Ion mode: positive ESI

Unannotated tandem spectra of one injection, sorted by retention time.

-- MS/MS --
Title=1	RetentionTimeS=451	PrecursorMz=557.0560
m/e         norm. int.
107.0871    15
110.0799    9
269.9293    12
320.2381    14
323.9829    10
326.9199    11
327.9060    13
332.9973    12
350.9613    13
392.0268    9
426.0238    100
427.0352    22
428.0247    21
429.0293    12
454.0322    24
462.1667    9
469.0331    16
470.0283    21
472.0235    12
483.0365    16
495.0550    23
497.0538    46

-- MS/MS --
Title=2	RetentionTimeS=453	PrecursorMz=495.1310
m/e         norm. int.
169.9786    2
250.9473    3
251.9549    3
252.9631    6
291.9732    8
292.9816    26
293.9880    9
294.9845    4
305.9893    22
306.9929    3
307.9876    2
320.0066    5
334.0218    16
336.0147    2
348.0380    11
390.0846    100
391.0869    21
392.0806    11

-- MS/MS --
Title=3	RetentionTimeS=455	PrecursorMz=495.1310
m/e         norm. int.
250.9496    3
251.9556    3
252.9660    5
291.9740    8
292.9834    21
293.9875    8
294.9813    2
305.9911    19
306.9934    3
320.0063    7
334.0232    11
348.0383    10
390.0865    100
391.0907    15
392.0858    9
408.1020    2

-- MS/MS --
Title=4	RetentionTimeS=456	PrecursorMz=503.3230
m/e         norm. int.
88.0239     12
117.0731    4
142.0817    3
159.0896    6
206.1144    6
209.1348    3
255.1369    3
264.2870    4
271.1786    5
291.1808    3
313.2160    3
321.0048    4
344.9581    5
372.1924    4
389.2660    12
390.2606    5
392.0926    10
444.2883    5
459.1423    3
459.2754    7
459.3293    6
503.3281    100

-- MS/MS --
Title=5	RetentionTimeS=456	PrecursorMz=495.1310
m/e         norm. int.
169.9791    2
250.9510    3
251.9558    2
252.9642    4
253.9605    2
291.9776    5
292.9808    23
293.9881    9
305.9896    23
306.9969    4
320.0059    6
334.0234    13
335.0191    4
348.0361    8
349.0341    2
390.0862    100
391.0894    16
392.0829    11
431.1119    2

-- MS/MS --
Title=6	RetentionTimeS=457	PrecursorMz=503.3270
m/e         norm. int.
79.0556     4
91.0578     5
105.0763    4
165.0568    8
197.1320    2
199.1873    3
257.0439    2
265.1694    3
265.2845    4
307.2117    4
378.1025    2
389.2559    30
390.2555    6
392.0873    3
427.7948    3
438.2553    5
441.3230    5
442.3238    3
443.3448    3
459.1426    7
459.3324    18
503.3235    100

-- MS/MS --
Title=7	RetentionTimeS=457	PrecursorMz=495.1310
m/e         norm. int.
97.1030     2
220.9912    4
250.9479    2
251.9562    5
252.9599    6
264.9807    2
291.9736    7
292.9798    21
293.9850    7
294.9747    2
305.9907    15
307.0020    3
307.9883    3
320.0109    8
334.0255    13
335.0220    3
348.0399    6
390.0858    100
391.0842    17
392.0836    10

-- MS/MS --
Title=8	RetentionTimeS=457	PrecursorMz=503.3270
m/e         norm. int.
165.0564    5
223.2095    1
227.1830    1
265.1566    1
279.1811    1
286.1530    1
292.9825    1
309.1982    2
334.9245    1
389.2555    36
390.2628    6
424.4367    1
426.8943    1
441.3255    3
442.3151    2
445.3275    1
459.3270    7
460.3376    2
461.3304    2
485.3183    7
487.3221    1
503.3235    100

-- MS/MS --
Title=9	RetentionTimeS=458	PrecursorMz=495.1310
m/e         norm. int.
224.9631    2
251.9572    3
252.9610    6
291.9727    6
292.9831    23
293.9865    11
294.9852    3
305.9921    20
320.0070    9
334.0219    15
335.0250    5
336.0205    2
348.0366    7
350.0352    2
390.0861    100
391.0875    23
392.0827    12
393.0828    2
403.1189    3
433.1094    2

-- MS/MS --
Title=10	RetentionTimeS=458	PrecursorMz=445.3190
m/e         norm. int.
91.0577     61
93.0722     34
95.0899     32
105.0734    100
107.0887    27
117.0753    25
119.0846    31
131.0903    64
133.1059    46
143.0895    49
145.1063    56
155.0912    31
156.0975    20
157.1066    34
159.1227    29
169.1066    31
171.1212    23
183.1223    27
195.1237    43
209.1393    23
223.1538    23
235.1509    22

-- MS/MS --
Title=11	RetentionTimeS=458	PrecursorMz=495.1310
m/e         norm. int.
169.9796    3
250.9494    3
251.9547    5
252.9597    5
254.9543    2
291.9692    5
292.9849    21
293.9877    11
294.9845    6
305.9909    21
306.9959    3
307.9846    3
320.0056    7
334.0247    18
335.0229    3
348.0393    6
390.0875    100
391.0881    19
392.0794    13
431.1186    2

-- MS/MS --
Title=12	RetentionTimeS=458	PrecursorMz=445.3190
m/e         norm. int.
91.0577     60
93.0743     50
105.0739    100
107.0903    43
117.0727    43
119.0924    53
129.0744    36
131.0881    80
133.1066    46
143.0912    85
145.1039    76
155.0901    91
157.1036    43
169.1055    45
171.1254    59
181.1085    54
195.1224    36
207.1216    44
209.1428    58
221.1322    37
249.1696    34
259.1625    35

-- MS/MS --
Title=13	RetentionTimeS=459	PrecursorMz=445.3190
m/e         norm. int.
91.0566     69
93.0734     85
95.0884     45
105.0739    100
107.0905    53
117.0754    34
119.0908    56
131.0907    58
141.0753    39
142.0846    36
143.0887    78
145.1047    52
155.0926    37
157.1042    45
169.1076    71
171.1221    56
181.1078    39
183.1213    49
184.1286    34
211.1569    48
221.1390    45
223.1538    36

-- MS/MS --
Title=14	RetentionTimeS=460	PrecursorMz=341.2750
m/e         norm. int.
67.0425     5
79.0546     6
86.1011     10
91.0616     10
108.0916    11
115.0600    21
119.0880    9
125.0090    28
143.0848    8
144.0908    4
148.0881    5
159.1178    10
165.0692    5
170.1026    5
171.1214    5
182.1584    4
183.1185    5
184.0744    11
201.1594    10
241.0029    5
262.1745    8
341.2748    100

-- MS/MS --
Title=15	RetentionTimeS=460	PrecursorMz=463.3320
m/e         norm. int.
79.0574     21
91.0576     51
93.0736     41
95.0898     25
105.0742    100
107.0896    45
117.0731    22
119.0903    38
129.0737    22
131.0897    46
133.1056    31
143.0910    36
145.1058    59
155.0908    24
157.1063    38
159.1232    21
169.1072    28
171.1210    34
183.1215    33
185.1388    22
195.1245    21
211.1531    19

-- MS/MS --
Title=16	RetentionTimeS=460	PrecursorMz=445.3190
m/e         norm. int.
79.0571     26
91.0575     56
93.0741     64
105.0742    90
119.0915    34
131.0897    57
133.1072    25
143.0896    41
145.1064    100
155.0917    29
157.1077    27
159.1217    30
168.0981    25
169.1089    27
171.1202    35
179.0928    27
181.1086    25
183.1223    38
195.1216    29
197.1382    34
199.1543    25
235.1526    27

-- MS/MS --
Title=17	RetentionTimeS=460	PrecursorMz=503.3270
m/e         norm. int.
165.0574    2
389.2538    62
390.2585    11
441.3249    5
442.3235    1
459.3356    9
460.3348    2
485.3164    5
503.3243    100

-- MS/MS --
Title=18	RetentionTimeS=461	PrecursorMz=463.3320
m/e         norm. int.
91.0593     55
93.0745     44
95.0908     32
105.0736    100
107.0904    38
117.0738    30
119.0902    53
121.1044    23
131.0906    48
133.1059    27
143.0902    49
145.1050    55
155.0898    51
157.1059    32
159.1235    31
169.1061    31
171.1243    26
183.1219    26
185.1382    31
195.1245    27
197.1388    34
209.1385    24

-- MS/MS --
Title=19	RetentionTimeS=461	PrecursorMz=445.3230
m/e         norm. int.
91.0585     61
93.0741     42
95.0895     33
105.0735    100
117.0740    34
119.0868    27
129.0764    41
131.0907    32
133.1044    55
141.0766    28
143.0901    35
145.1069    62
155.0910    52
157.1081    29
159.1226    22
169.1077    40
171.1225    26
181.1045    22
183.1206    43
195.1256    27
197.1380    31
223.1481    31

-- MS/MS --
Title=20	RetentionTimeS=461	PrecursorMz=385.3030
m/e         norm. int.
82.0685     3
83.0854     5
91.0618     3
98.0612     4
102.0549    3
110.1104    4
128.0722    3
148.0668    3
154.0835    3
155.0869    4
184.0771    13
187.1465    4
195.1137    10
197.1355    3
232.1306    3
236.2462    4
243.1183    3
285.8630    3
287.8507    3
288.8585    4
366.2826    3
385.3034    100

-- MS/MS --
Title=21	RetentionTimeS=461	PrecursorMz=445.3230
m/e         norm. int.
79.0578     35
81.0742     31
91.0600     46
93.0742     39
105.0739    100
107.0918    59
119.0894    50
131.0925    53
133.1058    51
135.1224    37
143.0908    52
145.1053    65
155.0889    36
157.1039    55
159.1237    32
181.1053    30
183.1236    35
195.1223    47
197.1418    31
209.1398    36
211.1509    32
221.1377    26

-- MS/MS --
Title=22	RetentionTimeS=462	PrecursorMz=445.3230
m/e         norm. int.
91.0582     37
93.0757     43
95.0900     37
105.0736    100
117.0748    35
119.0908    65
131.0915    40
133.1072    29
142.0813    35
143.0896    57
145.1046    80
155.0898    35
157.1066    29
169.1058    41
171.1204    33
181.1051    27
183.1206    57
185.1413    27
195.1210    28
207.1204    31
209.1416    37
235.1534    28

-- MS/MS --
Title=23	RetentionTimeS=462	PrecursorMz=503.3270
m/e         norm. int.
165.0598    2
389.2572    57
390.2588    11
441.3291    2
459.3354    7
460.3485    2
485.3088    2
486.3093    2
503.3279    100

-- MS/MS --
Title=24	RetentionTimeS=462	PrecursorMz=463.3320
m/e         norm. int.
91.0589     54
93.0734     48
95.0897     32
105.0744    100
107.0904    25
117.0759    35
119.0903    41
129.0749    33
131.0894    58
133.1053    40
143.0901    59
145.1071    75
155.0913    24
157.1060    54
159.1219    27
169.1065    29
183.1249    26
185.1399    25
195.1237    27
197.1394    38
209.1381    33
223.1575    28

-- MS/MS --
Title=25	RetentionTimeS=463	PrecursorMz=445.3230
m/e         norm. int.
91.0573     89
93.0734     50
95.0904     55
105.0727    100
117.0755    39
119.0905    54
121.1031    40
129.0753    32
131.0894    69
133.1059    65
143.0906    90
145.1059    90
155.0912    35
157.1073    57
159.1225    42
169.1066    75
171.1224    35
181.1060    51
183.1235    34
185.1368    47
195.1227    43
235.1555    65

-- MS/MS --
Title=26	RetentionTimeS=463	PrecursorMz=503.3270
m/e         norm. int.
236.1428    1
254.0455    1
295.1172    2
315.1472    2
361.2699    2
389.2518    43
389.3008    1
390.2596    8
391.2506    1
441.3188    2
459.3329    6
460.3327    3
485.3130    3
486.3269    1
503.3243    100

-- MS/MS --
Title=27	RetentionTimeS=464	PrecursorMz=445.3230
m/e         norm. int.
91.0579     63
93.0747     49
95.0872     32
105.0743    100
107.0881    32
117.0739    57
119.0896    44
129.0748    35
131.0925    68
133.1071    42
143.0916    87
145.1056    74
147.1217    39
155.0963    34
157.1080    53
159.1244    28
167.0848    32
169.1087    50
183.1215    30
193.1099    29
195.1246    38
223.1585    33

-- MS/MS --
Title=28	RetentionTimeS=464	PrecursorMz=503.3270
m/e         norm. int.
121.0648    5
154.1280    1
165.0581    4
171.1316    2
298.3219    2
327.9863    1
389.2552    66
390.2581    19
459.3448    11
460.3368    4
461.3242    1
486.3030    3
503.3253    100

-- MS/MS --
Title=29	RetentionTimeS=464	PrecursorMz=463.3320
m/e         norm. int.
91.0577     38
93.0752     46
95.0907     40
105.0737    100
107.0910    41
119.0909    39
121.1074    27
129.0782    35
131.0892    49
133.1059    47
143.0923    71
145.1075    54
147.1226    26
155.0916    31
157.1090    51
171.1234    32
181.1020    35
183.1236    43
195.1232    30
197.1393    34
209.1419    29
223.1530    30

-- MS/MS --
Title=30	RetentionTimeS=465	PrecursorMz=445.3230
m/e         norm. int.
91.0569     92
93.0744     82
95.0879     39
105.0748    100
107.0913    46
109.1044    32
117.0748    41
119.0900    58
131.0902    75
133.1065    67
141.0750    33
143.0895    96
145.1060    70
159.1216    38
167.0873    49
183.1244    59
185.1378    44
195.1240    33
197.1419    68
235.1536    40
249.1684    35
445.3181    33

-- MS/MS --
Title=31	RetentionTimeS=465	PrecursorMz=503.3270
m/e         norm. int.
74.0621     3
105.0522    5
117.0720    5
165.0551    4
174.0956    5
175.1124    4
197.1291    6
241.1214    5
253.1246    4
254.2834    4
268.1587    3
288.0309    3
389.2568    32
390.2436    9
390.2677    19
402.2545    6
407.1539    4
423.7794    5
437.2751    5
459.3353    7
485.3250    7
503.3252    100

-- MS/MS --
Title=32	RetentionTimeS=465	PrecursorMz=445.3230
m/e         norm. int.
81.0729     31
91.0588     43
93.0743     45
95.0894     54
105.0740    100
117.0726    30
119.0914    43
129.0718    40
131.0888    81
133.1080    62
141.0739    31
143.0891    69
145.1061    76
147.1225    37
155.0920    43
169.1068    49
181.1090    53
183.1232    37
184.1276    34
185.1362    48
219.1189    33
249.1704    64

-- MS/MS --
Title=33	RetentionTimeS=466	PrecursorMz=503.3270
m/e         norm. int.
84.0497     32
86.0975     18
95.0894     13
103.0609    5
105.0725    5
147.0534    5
154.1572    28
202.1439    5
251.1065    9
282.1513    5
297.2251    5
389.2563    76
390.2594    19
421.0785    9
441.3217    12
444.3355    14
459.3313    33
460.3326    8
460.3618    6
484.3390    7
485.3164    23
503.3242    100

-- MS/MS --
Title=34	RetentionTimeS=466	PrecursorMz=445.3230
m/e         norm. int.
91.0583     77
93.0734     66
95.0881     46
105.0744    83
107.0896    40
117.0758    30
119.0896    67
131.0905    41
133.1055    52
143.0902    55
145.1060    100
157.1069    41
159.1199    32
173.1389    30
181.1072    33
183.1243    64
185.1392    39
195.1215    38
197.1383    32
207.1235    30
233.1390    30
235.1547    35

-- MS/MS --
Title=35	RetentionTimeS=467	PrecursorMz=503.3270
m/e         norm. int.
86.1005     9
97.0974     8
130.0486    5
130.0825    4
143.0909    3
157.1017    7
161.0951    4
165.0581    6
192.9894    5
246.2705    4
285.2077    6
348.0378    4
389.2593    43
390.2474    9
441.3344    7
442.3212    5
459.3085    7
459.3416    10
460.3332    9
485.3153    12
499.0498    4
503.3282    100

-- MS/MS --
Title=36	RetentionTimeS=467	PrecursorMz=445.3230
m/e         norm. int.
91.0570     54
93.0730     56
95.0897     31
105.0746    100
107.0895    39
115.0606    31
117.0743    35
119.0895    72
131.0897    49
142.0819    31
143.0907    57
145.1074    72
155.0901    33
157.1040    36
159.1207    48
169.1078    60
171.1235    31
181.1060    36
183.1215    36
195.1230    39
197.1370    33
209.1368    37

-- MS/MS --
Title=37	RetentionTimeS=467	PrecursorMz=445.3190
m/e         norm. int.
91.0573     84
93.0727     71
95.0893     42
105.0747    100
107.0904    31
117.0739    33
119.0899    74
129.0743    38
131.0895    54
133.1071    40
143.0893    69
145.1063    74
147.1187    45
157.1063    50
159.1234    31
171.1207    49
181.1071    43
183.1206    56
185.1365    38
195.1250    52
221.1381    30
223.1548    41

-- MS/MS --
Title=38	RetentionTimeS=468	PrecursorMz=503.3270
m/e         norm. int.
86.1001     2
107.0910    5
111.0824    3
165.0586    2
173.0083    2
197.1398    2
211.1190    2
265.1631    2
309.2044    3
389.2604    9
390.2622    5
393.0439    4
441.3195    12
442.3294    3
443.3412    3
445.3234    6
459.3345    14
460.3452    2
460.3630    2
485.3125    9
486.3038    2
503.3260    100

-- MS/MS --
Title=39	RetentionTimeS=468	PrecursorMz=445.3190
m/e         norm. int.
91.0588     78
93.0741     55
95.0905     34
105.0736    100
119.0900    62
131.0901    46
133.1060    49
143.0897    46
145.1062    67
155.0910    39
157.1056    32
159.1240    35
169.1073    45
171.1221    42
181.1064    35
183.1242    63
185.1404    31
195.1228    47
197.1375    37
199.1545    30
207.1212    41
235.1565    33

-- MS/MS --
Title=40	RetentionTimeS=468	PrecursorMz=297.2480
m/e         norm. int.
71.0885     20
87.0726     17
88.0452     93
89.0499     47
93.0733     30
105.0737    71
115.0575    30
120.9660    17
126.0951    18
128.0667    31
131.0896    31
133.9874    18
145.1078    36
147.1266    21
156.0948    28
162.1397    24
169.1032    30
196.0559    18
197.1389    20
218.9349    20
239.1843    25
256.2335    100

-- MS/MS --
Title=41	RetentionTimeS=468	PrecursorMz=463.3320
m/e         norm. int.
79.0583     38
91.0584     74
93.0740     90
95.0894     65
105.0744    100
107.0901    40
119.0898    87
131.0896    41
133.1067    41
143.0902    56
145.1064    79
147.1234    37
155.0902    31
157.1066    43
159.1241    34
169.1066    57
171.1211    43
183.1213    63
185.1361    35
195.1227    35
197.1377    39
209.1394    47

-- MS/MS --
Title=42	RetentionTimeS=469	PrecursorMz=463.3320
m/e         norm. int.
79.0584     27
91.0583     66
93.0735     60
95.0902     48
105.0740    100
107.0895    43
117.0746    39
119.0904    75
131.0911    42
133.1069    42
143.0907    54
145.1062    58
147.1221    27
157.1062    41
159.1209    34
169.1062    31
171.1223    47
173.1368    27
181.1081    30
183.1232    49
185.1378    36
197.1392    36

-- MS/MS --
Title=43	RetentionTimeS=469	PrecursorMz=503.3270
m/e         norm. int.
86.1054     3
102.0599    2
107.0896    3
109.1033    3
155.0818    4
169.1428    2
181.1604    3
201.1253    3
211.1555    2
229.1252    3
267.2490    3
284.1660    2
309.1956    4
389.2319    4
389.2512    13
441.3237    7
442.3309    3
459.3268    19
460.3399    8
485.3154    10
486.3228    3
503.3254    100

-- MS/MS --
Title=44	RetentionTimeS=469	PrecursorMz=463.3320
m/e         norm. int.
91.0581     66
93.0741     66
95.0893     63
105.0740    100
107.0900    55
119.0896    56
129.0742    38
131.0905    61
133.1067    42
143.0916    52
145.1057    92
147.1217    41
155.0905    32
157.1069    35
159.1235    40
169.1075    30
171.1222    43
183.1227    50
185.1385    46
195.1222    44
197.1413    36
209.1386    31

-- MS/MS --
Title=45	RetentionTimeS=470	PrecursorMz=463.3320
m/e         norm. int.
91.0585     96
93.0733     77
95.0898     64
105.0745    100
107.0892    67
119.0906    70
121.1058    45
131.0912    78
133.1059    57
143.0890    43
145.1066    69
147.1210    35
155.0906    41
157.1075    40
159.1234    44
169.1065    38
171.1219    56
181.1079    34
183.1246    58
185.1378    59
195.1253    32
197.1387    37

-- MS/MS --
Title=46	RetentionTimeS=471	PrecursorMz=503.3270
m/e         norm. int.
86.0978     8
102.0616    3
121.0699    4
131.0872    4
197.1331    7
197.1617    7
223.1537    5
309.1854    9
309.1979    5
389.2571    21
390.2757    10
391.2725    3
407.7989    3
441.3221    14
441.8351    11
457.1622    3
459.3329    25
459.3741    6
460.3435    5
461.3433    6
487.3261    5
503.3256    100

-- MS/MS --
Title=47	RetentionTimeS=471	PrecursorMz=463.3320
m/e         norm. int.
81.0734     35
91.0578     63
93.0737     80
95.0892     44
105.0743    100
107.0894    54
119.0901    55
129.0736    29
131.0895    65
133.1053    55
143.0900    53
145.1047    65
147.1227    35
155.0895    30
157.1048    38
159.1242    50
169.1063    58
171.1224    42
183.1254    38
185.1374    49
197.1375    44
211.1549    36

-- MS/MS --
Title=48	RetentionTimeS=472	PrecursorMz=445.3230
m/e         norm. int.
91.0567     91
93.0731     64
95.0889     39
105.0739    100
107.0900    51
119.0889    69
129.0746    38
131.0895    87
133.1054    44
143.0927    79
145.1067    91
155.0899    51
157.1082    43
159.1219    35
169.1073    44
171.1237    36
183.1250    53
195.1220    49
197.1395    41
207.1201    47
209.1380    42
221.1389    52

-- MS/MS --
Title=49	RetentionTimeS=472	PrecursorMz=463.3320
m/e         norm. int.
91.0586     79
93.0750     59
95.0906     48
105.0738    100
107.0910    69
119.0904    62
121.1050    54
129.0752    41
131.0903    71
133.1080    55
143.0910    71
145.1059    87
155.0911    47
157.1063    73
159.1215    61
171.1216    55
181.1074    43
183.1228    65
185.1378    52
195.1234    47
197.1363    48
209.1387    41

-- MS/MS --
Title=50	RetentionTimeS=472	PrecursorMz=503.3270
m/e         norm. int.
173.0878    2
187.0811    3
222.1410    3
367.2274    3
389.2551    12
441.3195    8
442.3198    4
459.3340    100
460.3368    28
461.3517    2
503.3269    45

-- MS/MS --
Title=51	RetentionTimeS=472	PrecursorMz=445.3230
m/e         norm. int.
81.0744     38
91.0578     64
93.0744     73
95.0891     52
105.0741    98
107.0901    49
119.0918    48
131.0883    72
143.0902    60
145.1058    100
155.0879    46
157.1074    50
169.1077    71
171.1223    48
181.1057    44
183.1233    44
195.1231    60
197.1350    38
207.1227    43
209.1393    45
221.1423    42
235.1564    41

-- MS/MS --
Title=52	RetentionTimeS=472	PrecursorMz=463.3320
m/e         norm. int.
81.0726     43
91.0582     77
93.0747     72
95.0908     60
105.0734    100
107.0899    59
119.0891    87
121.1064    35
131.0890    52
133.1063    52
143.0884    50
145.1068    63
155.0890    36
157.1058    48
159.1229    50
169.1072    48
171.1190    37
181.1039    36
183.1237    40
185.1385    36
195.1227    54
197.1381    44

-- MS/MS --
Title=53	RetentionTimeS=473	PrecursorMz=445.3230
m/e         norm. int.
91.0572     46
93.0745     49
95.0906     33
105.0743    100
107.0898    50
117.0747    45
119.0895    47
131.0905    55
133.1043    40
143.0909    67
145.1060    77
157.1049    33
159.1207    33
169.1061    34
171.1217    37
181.1092    41
183.1232    55
195.1222    41
209.1364    34
211.1554    31
219.1238    30
221.1360    28

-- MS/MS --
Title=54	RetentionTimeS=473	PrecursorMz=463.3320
m/e         norm. int.
81.0736     31
91.0581     65
93.0728     63
95.0886     33
105.0744    100
117.0735    32
119.0885    68
131.0901    46
133.1051    57
143.0902    55
145.1066    73
155.0901    40
157.1054    39
159.1231    35
169.1063    57
171.1212    41
183.1213    56
185.1389    41
195.1231    38
197.1390    54
209.1378    33
211.1557    36

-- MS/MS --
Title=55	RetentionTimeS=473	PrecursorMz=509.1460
m/e         norm. int.
251.9515    4
252.9548    3
291.9737    5
292.9825    17
293.9900    7
294.9757    4
305.9915    22
306.9991    4
307.9882    4
320.0103    6
334.0208    14
348.0408    9
363.0836    3
390.0880    100
391.0882    12
392.0847    11
408.1009    3
445.1109    3
445.1421    2
463.1433    2
470.0202    5

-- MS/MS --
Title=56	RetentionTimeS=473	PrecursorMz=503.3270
m/e         norm. int.
389.2610    3
441.3255    4
442.3270    2
459.3349    100
460.3394    26
461.3423    2
503.3235    25

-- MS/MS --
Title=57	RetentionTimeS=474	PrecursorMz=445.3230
m/e         norm. int.
91.0576     52
93.0726     71
95.0889     46
105.0745    100
107.0893    86
117.0746    46
119.0895    56
131.0906    61
133.1071    38
143.0917    72
145.1070    82
157.1045    39
159.1222    35
169.1077    61
171.1202    47
181.1101    40
183.1228    36
195.1232    52
197.1387    45
211.1586    33
221.1368    45
249.1702    37

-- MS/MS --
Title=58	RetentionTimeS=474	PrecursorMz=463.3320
m/e         norm. int.
91.0584     83
93.0738     74
95.0895     54
105.0744    100
107.0889    42
119.0911    62
121.1054    31
129.0730    34
131.0898    69
133.1065    51
143.0904    61
145.1057    77
155.0899    43
157.1051    43
159.1202    37
169.1067    49
171.1222    59
183.1214    36
185.1381    40
195.1227    27
197.1385    39
199.1521    26

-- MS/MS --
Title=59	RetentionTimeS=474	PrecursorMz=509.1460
m/e         norm. int.
251.9594    3
252.9623    3
291.9743    5
292.9843    19
293.9859    10
294.9761    2
305.9934    19
306.9962    3
320.0073    7
334.0218    11
348.0398    9
390.0870    100
391.0916    17
392.0785    10
445.1316    6
470.0217    3

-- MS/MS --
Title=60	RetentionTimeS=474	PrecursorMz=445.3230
m/e         norm. int.
91.0574     50
93.0740     55
95.0894     34
105.0745    100
107.0895    33
117.0752    31
119.0890    62
131.0898    47
143.0921    43
145.1067    98
157.1037    31
159.1227    35
169.1071    33
171.1237    46
181.1081    33
183.1224    50
195.1243    43
197.1379    38
207.1250    31
211.1580    28
221.1393    26
445.3215    32

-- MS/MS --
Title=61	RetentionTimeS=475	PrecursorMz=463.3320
m/e         norm. int.
91.0579     75
93.0738     100
95.0892     64
105.0744    94
107.0904    58
117.0748    35
119.0909    90
131.0914    70
133.1056    54
143.0910    65
145.1059    95
155.0918    42
157.1071    55
159.1212    43
169.1069    46
171.1231    54
183.1228    90
185.1401    40
195.1228    58
197.1399    52
209.1411    44
223.1559    43

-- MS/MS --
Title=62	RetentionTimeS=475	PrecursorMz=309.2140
m/e         norm. int.
91.0616     8
129.0718    7
150.9202    4
155.0895    4
167.0969    13
168.0939    4
174.1357    4
186.1347    4
193.1057    7
209.2322    4
209.8796    100
210.8858    11
211.8753    6
211.8899    4
213.1724    4
219.2366    5
227.8920    36
228.9000    6
234.1501    4
245.9038    4
251.1800    5
271.1728    6

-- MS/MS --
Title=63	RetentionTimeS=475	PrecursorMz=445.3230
m/e         norm. int.
91.0582     89
93.0742     74
95.0905     40
105.0738    99
107.0899    46
119.0905    72
121.1044    41
129.0755    60
131.0893    97
133.1074    100
143.0899    58
145.1073    96
147.1243    50
155.0940    40
157.1070    73
159.1219    41
169.1071    84
183.1244    88
195.1229    59
207.1248    40
209.1378    58
235.1547    40
